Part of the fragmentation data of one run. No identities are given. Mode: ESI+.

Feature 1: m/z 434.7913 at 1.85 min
123.113|23; 202.107|68; 203.111|10; 284.179|19; 302.201|10; 314.721|12; 324.210|24; 326.810|9; 332.842|9; 334.728|100; 335.233|20; 352.140|9; 385.271|22; 414.849|9

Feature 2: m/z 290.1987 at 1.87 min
98.061|6; 123.117|22; 143.095|35; 145.048|49; 146.045|7; 156.099|7; 162.076|8; 184.131|9; 193.138|17; 202.108|100; 203.111|11; 227.137|11; 245.152|11; 284.184|9

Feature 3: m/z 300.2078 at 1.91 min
115.037|7; 123.118|49; 124.119|9; 128.107|14; 145.049|32; 159.068|28; 176.089|7; 193.140|85; 202.109|100; 203.111|17; 216.123|56; 217.127|15; 228.123|13; 284.184|11

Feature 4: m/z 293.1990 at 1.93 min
123.117|24; 143.094|35; 145.049|50; 159.064|24; 193.140|34; 202.107|100; 203.115|9; 216.123|48; 227.142|10; 228.121|14; 242.140|8; 245.150|18; 250.156|7; 284.189|16

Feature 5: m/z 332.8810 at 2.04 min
123.116|30; 143.094|88; 145.049|47; 159.068|32; 184.138|12; 202.109|80; 216.124|100; 217.125|12; 227.140|10; 243.152|17; 245.143|12; 250.160|19; 276.912|13; 324.218|13

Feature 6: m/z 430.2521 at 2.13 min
115.037|6; 123.116|8; 143.094|12; 159.067|24; 202.109|8; 216.123|100; 217.124|36; 218.130|5; 228.120|8; 242.138|7; 284.686|7; 317.814|6; 367.225|5; 396.847|5

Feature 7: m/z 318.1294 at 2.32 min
257.094|3; 260.062|3; 261.071|3; 272.118|4; 282.105|4; 283.109|2; 299.104|4; 300.114|100; 301.117|26; 302.119|6; 316.118|7

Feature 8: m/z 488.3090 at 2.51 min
319.241|15; 337.253|35; 338.254|12; 395.251|9; 412.277|60; 413.266|95; 414.270|34; 428.850|14; 446.858|17; 452.271|12; 468.233|15; 470.283|100; 471.289|24; 486.247|40

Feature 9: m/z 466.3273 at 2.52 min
158.082|5; 199.149|4; 209.136|6; 213.165|5; 225.164|5; 227.145|11; 295.231|6; 319.241|36; 320.248|9; 337.254|75; 338.256|19; 412.284|100; 413.290|27; 430.294|5

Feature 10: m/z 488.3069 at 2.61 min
350.876|36; 352.379|41; 392.828|78; 394.833|42; 402.789|33; 410.844|42; 413.267|75; 414.278|48; 428.842|95; 446.860|100; 447.857|36; 453.312|39; 464.856|35; 470.285|34

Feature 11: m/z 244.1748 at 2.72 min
159.069|100; 160.076|16; 173.084|26; 185.084|20; 185.892|19; 239.930|16

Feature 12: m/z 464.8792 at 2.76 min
219.166|17; 266.172|24; 320.239|8; 322.229|13; 328.863|9; 337.248|11; 357.818|8; 362.267|100; 363.267|38; 388.858|11; 406.279|9; 412.280|14; 462.356|59; 463.357|49

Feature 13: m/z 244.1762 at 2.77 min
159.069|100; 166.935|20; 172.073|94; 173.088|19; 195.942|19; 230.929|31; 242.151|19

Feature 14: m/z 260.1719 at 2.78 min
159.068|100; 162.059|28; 186.090|31; 194.914|25; 198.916|33; 200.926|28; 202.102|25; 212.921|28; 234.953|28; 236.954|25; 242.156|21; 248.945|28; 252.956|23; 254.958|40

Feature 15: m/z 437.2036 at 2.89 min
272.205|100; 297.888|68; 303.115|95; 332.860|69; 342.851|97; 352.853|47; 360.854|56; 362.855|76; 368.869|71; 371.850|51; 378.863|63; 396.884|51; 411.484|69; 435.211|63

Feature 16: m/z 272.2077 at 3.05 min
159.070|7; 160.074|1; 168.087|1; 172.076|3; 173.083|1; 184.078|3; 185.086|3; 186.096|1; 270.189|23; 272.205|100

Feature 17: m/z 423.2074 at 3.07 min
150.134|6; 295.189|4; 312.836|6; 313.191|5; 316.856|4; 325.718|6; 331.211|5; 336.869|5; 350.869|6; 399.381|5; 423.202|100

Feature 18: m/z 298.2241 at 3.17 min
159.070|78; 160.077|16; 172.077|100; 173.082|34; 186.006|11; 186.096|8; 198.095|9; 242.908|11; 265.022|8; 267.002|10; 268.004|17; 282.063|8; 296.203|34

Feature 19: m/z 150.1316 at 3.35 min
134.094|14; 135.105|77; 136.107|14; 148.114|5; 150.129|100

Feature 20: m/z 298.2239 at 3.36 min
159.071|81; 172.075|45; 173.085|100; 194.905|47

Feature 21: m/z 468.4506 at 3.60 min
311.294|62; 312.298|15; 328.321|13; 329.326|2; 368.351|100; 369.354|26; 370.358|4; 412.379|4

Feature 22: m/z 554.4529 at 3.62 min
123.120|7; 283.261|36; 284.265|16; 305.740|6; 340.322|100; 341.324|32; 366.335|6; 367.330|4; 551.358|30; 552.361|16

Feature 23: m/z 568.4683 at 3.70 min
123.117|6; 216.806|4; 311.295|43; 312.298|19; 328.332|3; 354.340|5; 368.353|100; 369.355|29; 370.359|6; 388.363|4; 390.871|3; 394.369|6; 477.159|4; 565.370|10

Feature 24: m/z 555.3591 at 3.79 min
211.132|12; 357.188|42; 358.185|13; 380.777|13; 385.227|18; 397.183|21; 409.293|100; 410.299|13; 423.229|14; 493.139|11; 512.170|19

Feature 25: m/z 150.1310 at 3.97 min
120.079|3; 121.091|3; 134.095|6; 135.104|72; 136.105|4; 150.129|100

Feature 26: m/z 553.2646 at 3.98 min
216.125|1; 285.110|1; 311.290|1; 322.855|1; 419.188|11; 420.191|2; 513.281|1; 551.364|2; 553.262|100

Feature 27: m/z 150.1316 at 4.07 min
134.097|6; 135.105|64; 136.112|5; 150.129|100

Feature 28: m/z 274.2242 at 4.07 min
245.189|10; 258.189|100; 259.197|98; 260.205|19; 272.196|16

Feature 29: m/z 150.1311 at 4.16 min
120.078|3; 121.089|2; 134.095|7; 135.104|67; 136.109|6; 150.127|100

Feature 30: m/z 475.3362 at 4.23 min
183.080|54; 352.751|55; 442.701|66; 472.252|100; 472.758|48; 473.353|83

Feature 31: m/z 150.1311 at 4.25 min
134.094|5; 135.103|59; 136.108|10; 150.128|100

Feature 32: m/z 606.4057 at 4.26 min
150.123|52; 434.318|61; 563.447|45; 603.441|100; 604.424|64

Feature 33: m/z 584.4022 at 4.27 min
296.690|50; 341.131|31; 519.315|100; 541.450|29; 582.321|35

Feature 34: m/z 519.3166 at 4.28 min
243.138|100; 244.137|30; 261.162|27; 462.219|26; 463.235|31; 479.286|25; 515.552|43; 516.373|24; 517.243|25

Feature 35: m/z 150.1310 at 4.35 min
120.083|2; 134.098|13; 135.105|67; 136.108|7; 150.128|100

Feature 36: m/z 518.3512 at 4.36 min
340.847|13; 363.171|56; 364.180|22; 368.357|15; 446.395|20; 463.275|15; 474.333|16; 515.401|55; 516.389|41; 518.348|100

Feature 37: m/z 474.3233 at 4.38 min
251.047|61; 252.053|7; 269.060|5; 306.124|3; 307.112|76; 308.116|15; 362.189|4; 363.174|100; 364.174|17; 419.236|4; 471.366|10; 472.256|9; 472.364|5; 472.480|5

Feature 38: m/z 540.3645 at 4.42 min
441.227|11; 442.224|4; 496.293|6; 497.280|100; 498.284|32; 499.288|8; 515.285|2; 537.366|2; 538.299|2; 538.524|4; 540.367|5

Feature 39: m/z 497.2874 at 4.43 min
172.122|5; 311.318|3; 338.224|6; 368.359|3; 385.153|3; 441.216|21; 442.214|6; 455.266|4; 481.366|3; 482.484|3; 492.499|4; 494.769|8; 495.333|10; 497.281|100

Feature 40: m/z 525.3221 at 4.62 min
229.154|25; 275.117|100; 276.121|18; 407.833|18; 481.274|36; 523.423|18; 523.605|12

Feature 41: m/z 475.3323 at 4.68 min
251.046|87; 363.198|59; 433.286|51; 435.265|100; 437.285|82; 473.372|49

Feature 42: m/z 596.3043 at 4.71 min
252.876|9; 278.009|11; 311.295|14; 312.326|20; 340.353|14; 441.214|25; 442.225|9; 463.732|13; 497.277|100; 498.285|21; 499.297|11; 594.579|14

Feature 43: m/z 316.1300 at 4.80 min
123.080|5; 154.015|6; 260.058|100; 261.061|12; 262.055|17; 300.227|24; 301.238|23; 302.082|7; 302.247|7

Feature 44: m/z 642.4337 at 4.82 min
420.261|1; 437.336|1; 465.188|1; 497.255|1; 600.851|1; 639.391|2; 640.414|1; 642.425|100

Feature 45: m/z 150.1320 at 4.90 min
120.080|3; 134.094|9; 135.104|100; 136.106|14

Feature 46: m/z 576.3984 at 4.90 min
308.912|47; 322.866|28; 368.351|53; 535.349|35; 536.380|27; 539.430|39; 573.522|100; 574.461|52; 574.888|46

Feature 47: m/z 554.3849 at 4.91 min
270.284|10; 309.286|9; 311.294|10; 495.284|8; 502.764|7; 551.334|100; 552.329|48; 552.529|31

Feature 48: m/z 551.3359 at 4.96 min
206.033|9; 272.110|83; 273.117|18; 274.104|7; 290.120|44; 291.120|10; 308.128|19; 309.138|12; 380.155|34; 381.147|7; 413.259|15; 511.377|7; 548.335|100; 549.341|61

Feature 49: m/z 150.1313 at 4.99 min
120.083|2; 134.096|11; 135.104|62; 136.107|7; 150.128|100

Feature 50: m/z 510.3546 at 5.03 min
209.068|23; 371.156|19; 444.351|9; 467.335|15; 468.240|11; 497.232|14; 507.299|100; 508.298|38

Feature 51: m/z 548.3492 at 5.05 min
272.104|6; 481.281|100; 482.282|20; 483.273|6; 507.292|26; 508.317|6; 511.290|33; 541.352|8; 545.319|14; 545.468|5; 546.522|9

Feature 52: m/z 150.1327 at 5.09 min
120.080|4; 121.083|4; 134.094|15; 135.103|100; 136.106|14

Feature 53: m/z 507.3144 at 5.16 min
463.301|100; 464.303|34; 465.317|47; 466.340|21; 467.342|58; 469.377|46; 505.343|18

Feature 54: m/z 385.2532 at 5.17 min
118.972|3; 160.996|31; 162.990|3; 273.120|100; 274.125|14; 275.118|11

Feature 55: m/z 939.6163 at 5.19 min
219.175|43; 220.176|5; 259.169|17; 301.174|7; 527.298|4; 631.395|11; 632.401|5; 637.414|11; 639.425|5; 659.389|8; 660.390|5; 661.405|28; 662.409|12; 937.578|100

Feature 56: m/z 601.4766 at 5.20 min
187.068|5; 328.164|100; 329.168|45; 330.172|6; 535.330|4; 561.463|4; 597.425|4; 598.401|8; 599.578|4

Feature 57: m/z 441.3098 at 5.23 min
172.119|27; 315.158|25; 371.164|19; 401.328|15; 439.345|100

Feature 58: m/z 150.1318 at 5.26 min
120.080|1; 121.086|2; 122.097|2; 134.097|9; 135.105|65; 136.108|7; 150.128|100

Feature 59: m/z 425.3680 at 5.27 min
407.289|3; 408.298|3; 423.325|100

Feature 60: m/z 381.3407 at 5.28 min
379.235|100

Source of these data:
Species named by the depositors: Multiple
Acquired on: micrOTOF-Q II
Preparation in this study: Ethyl acetate extracts of isolate cultures; LC-MS on micrOTOF-Q II.
This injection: strain: isolate 241; extract: ethyl acetate; medium: high phosphate medium with root exudate; treatment: root exudate added
Accession: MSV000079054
